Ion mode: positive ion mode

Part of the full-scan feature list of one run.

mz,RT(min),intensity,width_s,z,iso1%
592.063,4.17,6.4e1,3,-,-
664.018,4.17,4.2e1,5,-,-
330.533,4.17,3.1e1,4,-,-
665.022,4.17,3.1e1,5,-,-
620.052,4.17,1.8e1,6,-,-
635.053,4.17,1.4e1,5,-,-
948.313,4.17,1.4e1,4,-,-
551.096,4.18,4.0e1,3,-,-
589.083,4.18,2.7e1,4,-,-
181.048,4.19,5.5e1,4,-,-
664.029,4.19,3.3e1,6,-,-
159.099,4.20,3.5e1,3,-,-
141.959,4.20,2.8e1,14,-,-
579.105,4.20,1.2e1,5,-,-
177.054,4.22,4.1e1,4,-,-
141.964,4.23,2.6e1,11,-,-
102.021,4.24,1.4e1,5,-,-
593.097,4.25,3.7e1,6,-,-
130.008,4.25,1.3e1,11,-,-
614.078,4.27,1.4e1,5,-,-
1214.171,4.28,2.8e1,3,-,-
1189.206,4.29,5.7e1,3,-,-
1783.305,4.29,5.3e1,3,-,-
633.067,4.29,5.0e1,6,-,-
1836.201,4.29,4.4e1,3,-,-
1839.238,4.29,3.1e1,3,-,-
594.114,4.30,4.0e1,3,-,-
1061.404,4.30,2.5e1,2,-,-
648.529,4.30,1.5e1,4,-,-
110.020,4.31,1.3e1,6,-,-
158.002,4.32,3.2e1,7,-,-
141.959,4.33,2.8e1,3,-,-
611.110,4.34,5.9e1,7,-,-
679.271,4.34,1.6e1,4,-,-
535.109,4.35,4.7e1,2,-,-
593.109,4.35,3.8e1,4,-,-
612.125,4.35,2.5e1,4,-,-
581.103,4.35,1.8e1,6,-,-
112.021,4.35,1.3e1,2,-,-
154.994,4.35,1.2e1,4,-,-
579.131,4.36,4.0e1,4,-,-
102.020,4.36,1.6e1,5,-,-
812.046,4.38,5.0e1,3,1,71
518.172,4.38,3.1e1,3,-,-
665.019,4.38,2.5e1,2,-,-
597.132,4.39,6.1e1,4,-,-
105.038,4.39,4.6e1,2,-,-
1545.237,4.40,5.2e1,4,-,-
783.594,4.40,4.2e1,3,-,-
1573.247,4.41,7.3e1,3,1,92
801.124,4.42,7.9e1,4,-,-
1412.246,4.42,7.3e1,3,-,-
785.123,4.42,6.3e1,3,-,-
1302.121,4.42,5.7e1,3,1,100
840.050,4.42,4.4e1,5,-,-
630.304,4.42,2.6e1,4,-,-
791.147,4.43,7.3e1,4,-,-
841.044,4.43,6.8e1,3,-,-
373.220,4.43,4.2e1,5,-,-
540.200,4.44,4.4e1,2,-,-
517.105,4.45,1.8e1,4,-,-
577.105,4.46,4.7e1,4,-,-
593.103,4.47,5.3e1,5,-,-
209.074,4.47,2.2e1,6,-,-
197.110,4.47,2.2e1,2,-,-
570.074,4.47,1.9e1,3,-,-
111.984,4.47,1.6e1,5,-,-
611.110,4.48,7.3e1,7,1,28
736.684,4.48,5.9e1,4,3,115
496.181,4.49,6.5e1,3,-,-
102.018,4.49,1.5e1,9,-,-
112.015,4.50,1.4e1,7,-,-
360.197,4.51,1.8e1,5,-,-
567.125,4.51,1.7e1,7,-,-
112.020,4.51,1.5e1,13,-,-
566.117,4.52,2.5e1,5,-,-
332.201,4.53,7.5e1,3,-,-
597.125,4.53,3.8e1,3,-,-
201.117,4.53,2.1e1,3,-,-
111.989,4.53,1.5e1,10,-,-
177.056,4.53,1.4e1,4,-,-
141.960,4.54,3.6e1,18,-,-
699.093,4.54,2.1e1,5,-,-
415.080,4.56,3.4e1,2,-,-
147.044,4.56,2.6e1,3,-,-
496.186,4.57,7.5e1,3,-,-
772.306,4.57,3.1e1,3,-,-
111.020,4.57,2.7e1,6,-,-
130.008,4.57,1.4e1,11,-,-
113.967,4.58,4.9e1,19,-,-
302.192,4.59,4.7e1,3,-,-
128.955,4.59,4.5e1,14,-,-
461.736,4.61,7.2e1,3,-,-
111.024,4.61,3.2e1,17,-,-
157.996,4.61,1.9e1,5,-,-
115.970,4.61,1.4e1,4,-,-
370.224,4.62,7.2e1,3,-,-
401.139,4.62,4.9e1,3,1,19
163.132,4.62,4.8e1,4,-,-
378.079,4.62,2.3e1,2,-,-
